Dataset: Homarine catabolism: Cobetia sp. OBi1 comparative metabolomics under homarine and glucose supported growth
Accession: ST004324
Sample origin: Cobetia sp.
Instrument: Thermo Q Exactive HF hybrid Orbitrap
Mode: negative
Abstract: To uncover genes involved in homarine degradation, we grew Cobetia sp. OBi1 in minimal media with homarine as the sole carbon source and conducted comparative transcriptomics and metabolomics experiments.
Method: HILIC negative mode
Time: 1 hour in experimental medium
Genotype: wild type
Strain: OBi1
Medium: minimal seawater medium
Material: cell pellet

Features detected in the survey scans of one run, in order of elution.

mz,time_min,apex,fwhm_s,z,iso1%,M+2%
108.055,2.16,8.9e4,6,-,-,-
175.062,2.16,8.8e4,6,-,-,-
177.077,2.16,8.5e4,5,-,-,-
172.062,2.16,8.1e4,6,-,-,-
198.078,2.16,7.4e4,8,-,-,-
146.071,2.16,7.3e4,4,-,-,-
144.056,2.16,7.1e4,6,-,-,-
116.024,2.16,6.9e4,5,-,-,-
190.073,2.16,5.1e4,8,-,-,-
173.046,2.16,4.7e4,15,-,-,-
174.078,2.16,4.5e4,6,-,-,-
119.060,2.16,4.2e4,8,-,-,-
133.040,2.16,4.1e4,8,-,-,-
202.073,2.16,4.0e4,9,-,-,-
227.057,2.16,3.7e4,12,-,-,-
225.089,2.16,3.6e4,6,-,-,-
164.046,2.16,3.5e4,7,-,-,-
123.019,2.16,3.4e4,24,-,-,-
201.077,2.16,3.3e4,14,-,-,-
69.008,2.17,1.3e5,11,-,-,-
108.019,2.17,1.1e5,7,-,-,-
96.008,2.17,1.0e5,78,-,-,-
151.039,2.17,8.3e4,11,-,-,-
115.014,2.17,4.8e4,29,-,-,-
401.240,2.17,3.8e4,4,-,-,-
94.003,2.17,3.6e4,6,-,-,-
338.245,2.17,3.4e4,7,-,-,-
111.044,2.17,3.0e4,19,-,-,-
97.028,2.19,3.3e4,25,-,-,-
235.121,2.21,1.4e5,397,-,-,-
212.130,2.21,7.6e4,8,-,-,-
61.009,2.21,5.4e4,30,-,-,-
315.181,2.21,5.3e4,6,-,-,-
227.111,2.21,4.9e4,13,-,-,-
94.996,2.21,3.6e4,43,-,-,-
110.043,2.21,3.0e4,23,-,-,-
250.145,2.21,2.9e4,5,-,-,-
115.039,2.22,2.7e5,6,-,-,-
185.081,2.22,1.6e5,6,-,-,-
208.102,2.22,5.5e4,7,-,-,-
134.864,2.22,4.0e4,14,-,-,-
229.050,2.22,3.3e4,6,-,-,-
339.078,2.24,2.7e5,5,-,-,-
261.134,2.24,2.6e5,5,-,-,-
241.073,2.24,1.2e5,7,-,-,-
122.035,2.24,1.0e5,12,-,-,-
167.087,2.24,6.8e4,5,-,-,-
133.991,2.24,4.8e4,14,-,-,-
132.867,2.24,4.3e4,38,-,-,-
138.030,2.24,3.4e4,17,-,-,-
125.060,2.24,3.1e4,22,-,-,-
213.186,2.24,2.9e4,5,-,-,-
74.990,2.26,1.8e5,5,-,-,-
92.020,2.26,1.6e5,5,-,-,-
171.066,2.26,1.5e5,6,-,-,-
61.998,2.26,1.2e5,16,-,-,-
93.018,2.26,9.9e4,4,-,-,-
199.769,2.26,7.1e4,4,-,-,-
132.928,2.26,3.7e4,12,-,-,-
167.071,2.26,3.2e4,5,-,-,-
143.070,2.28,2.8e5,4,-,-,-
93.000,2.28,1.8e5,5,-,-,-
103.039,2.28,1.7e5,6,-,-,-
136.070,2.28,1.7e5,4,-,-,-
187.097,2.28,1.2e5,5,-,-,-
401.614,2.28,9.6e4,7,-,-,-
113.060,2.28,4.5e4,16,-,-,-
201.113,2.28,4.1e4,6,-,-,-
155.070,2.28,3.8e4,19,-,-,-
141.055,2.28,3.4e4,14,-,-,-
99.008,2.29,2.9e5,7,-,-,-
312.171,2.29,2.7e5,4,1,35,-
129.055,2.29,2.7e5,5,-,-,-
113.034,2.29,2.4e5,23,-,-,-
117.055,2.29,1.9e5,5,-,-,-
99.044,2.29,7.7e4,10,-,-,-
195.097,2.29,3.8e4,4,-,-,-
215.092,2.29,3.7e4,14,-,-,-
146.096,2.29,3.5e4,6,-,-,-
131.034,2.31,1.8e5,8,-,-,-
98.948,2.31,1.7e5,12,-,-,-
169.097,2.31,1.2e5,62,-,-,-
155.946,2.31,6.6e4,30,-,-,-
176.038,2.31,6.4e4,5,-,-,-
100.945,2.31,5.6e4,22,-,-,-
242.052,2.31,5.1e4,58,-,-,-
127.896,2.31,4.3e4,40,-,-,-
275.071,2.31,4.3e4,9,-,-,-
94.962,2.31,4.0e4,56,-,-,-
88.987,2.31,3.8e4,32,-,-,-
159.011,2.31,3.8e4,11,-,-,-
109.941,2.31,3.5e4,22,-,-,-
208.934,2.33,6.9e4,141,-,-,-
93.019,2.33,3.3e4,4,-,-,-
134.972,2.33,3.3e4,30,-,-,-
170.996,2.34,6.8e4,14,-,-,-
61.027,2.34,5.9e4,17,-,-,-
134.046,2.34,5.5e4,24,-,-,-
125.899,2.36,1.1e5,22,-,-,-
623.299,2.36,5.7e4,19,-,-,-
61.003,2.36,4.8e4,10,-,-,-
206.046,2.36,4.1e4,38,-,-,-
116.034,2.36,3.5e4,37,-,-,-
232.924,2.38,2.2e5,38,-,-,-
560.875,2.38,3.9e4,17,-,-,-
233.924,2.38,3.4e4,30,-,-,-
101.023,2.39,1.3e5,68,-,-,-
214.832,2.39,4.1e4,18,-,-,-
170.081,2.39,3.7e4,18,-,-,-
346.872,2.39,3.1e4,6,-,-,-
426.839,2.39,3.0e4,10,-,-,-
339.904,2.41,2.6e5,35,-,-,-
173.957,2.41,2.0e5,163,-,-,-
102.055,2.41,1.9e5,357,-,-,-
212.133,2.41,5.8e4,20,-,-,-
212.834,2.41,3.6e4,11,-,-,-
194.939,2.43,1.6e5,120,-,-,-
292.891,2.43,8.2e4,116,-,-,-
107.933,2.43,6.4e4,25,-,-,-
203.869,2.43,5.8e4,21,-,-,-
205.867,2.43,4.8e4,19,-,-,-
156.943,2.43,3.9e4,76,-,-,-
234.921,2.43,2.9e4,17,-,-,-
105.935,2.45,1.4e5,28,-,-,-
157.051,2.45,1.2e5,4,-,-,-
174.961,2.45,4.8e4,33,-,-,-
185.082,2.45,4.6e4,4,-,-,-
332.884,2.45,3.4e4,17,-,-,-
234.932,2.46,4.4e4,30,-,-,-
123.901,2.48,2.6e5,36,-,-,-
98.965,2.48,3.7e4,12,-,-,-
376.934,2.48,3.6e4,7,-,-,-
298.957,2.50,4.9e4,15,-,-,-
310.902,2.51,1.6e5,100,1,22,-
174.954,2.51,1.4e5,103,-,-,-
135.035,2.51,2.9e4,32,-,-,-
140.009,2.53,9.9e4,32,-,-,-
227.057,2.53,3.7e4,21,-,-,-
326.188,2.53,2.9e4,9,-,-,-
241.073,2.53,2.8e4,10,-,-,-
98.955,2.55,4.2e4,56,-,-,-
210.931,2.57,3.2e4,28,-,-,-
126.986,2.58,5.9e4,13,-,-,-
146.965,2.58,4.3e4,19,-,-,-
214.081,2.62,2.2e5,17,1,12,-
121.028,2.62,1.8e5,24,-,-,-
61.017,2.62,1.5e5,4,-,-,-
281.249,2.62,1.3e5,6,-,-,-
212.132,2.62,6.5e4,46,-,-,-
61.036,2.62,5.7e4,24,-,-,-
98.966,2.62,4.1e4,6,-,-,-
183.067,2.62,3.5e4,6,-,-,-
101.034,2.62,3.5e4,31,-,-,-
146.096,2.62,3.4e4,34,-,-,-
125.994,2.62,2.9e4,14,-,-,-
99.019,2.63,2.5e5,5,-,-,-
134.035,2.63,1.6e5,6,-,-,-
90.009,2.63,1.3e5,12,-,-,-
144.056,2.63,8.7e4,7,-,-,-
74.024,2.63,8.4e4,8,-,-,-
191.093,2.63,4.5e4,14,-,-,-
120.019,2.63,3.5e4,14,-,-,-
367.081,2.63,3.4e4,14,-,-,-
131.035,2.65,1.8e5,6,-,-,-
93.008,2.65,1.3e5,6,-,-,-
65.997,2.65,1.0e5,7,-,-,-
108.019,2.65,1.0e5,9,-,-,-
135.030,2.65,5.7e4,7,-,-,-
152.046,2.65,5.5e4,4,-,-,-
68.013,2.67,2.8e5,6,-,-,-
136.051,2.67,2.7e5,6,-,-,-
111.055,2.67,2.5e5,7,-,-,-
163.062,2.67,2.4e5,6,-,-,-
133.051,2.67,2.3e5,6,-,-,-
123.055,2.67,2.3e5,6,-,-,-
81.045,2.67,2.2e5,6,-,-,-
110.035,2.67,2.2e5,6,-,-,-
148.051,2.67,2.2e5,6,-,-,-
82.029,2.67,2.1e5,6,-,-,-
97.040,2.67,2.1e5,5,-,-,-
95.024,2.67,2.0e5,6,-,-,-
150.066,2.67,1.9e5,6,-,-,-
122.035,2.67,1.8e5,5,-,-,-
124.051,2.67,1.8e5,6,-,-,-
107.024,2.67,1.6e5,6,-,-,-
159.067,2.67,1.5e5,7,-,-,-
177.077,2.67,1.4e5,6,-,-,-
138.066,2.67,1.4e5,6,-,-,-
121.040,2.67,1.3e5,6,-,-,-
67.029,2.67,1.2e5,4,-,-,-
173.082,2.67,1.1e5,7,-,-,-
126.038,2.67,1.1e5,8,-,-,-
134.071,2.67,1.1e5,6,-,-,-
149.046,2.67,9.2e4,8,-,-,-
116.024,2.67,9.0e4,13,-,-,-
135.067,2.67,8.6e4,8,-,-,-
161.082,2.67,8.1e4,12,-,-,-
158.046,2.67,7.9e4,6,-,-,-
162.078,2.67,7.7e4,6,-,-,-
160.051,2.67,7.0e4,10,-,-,-
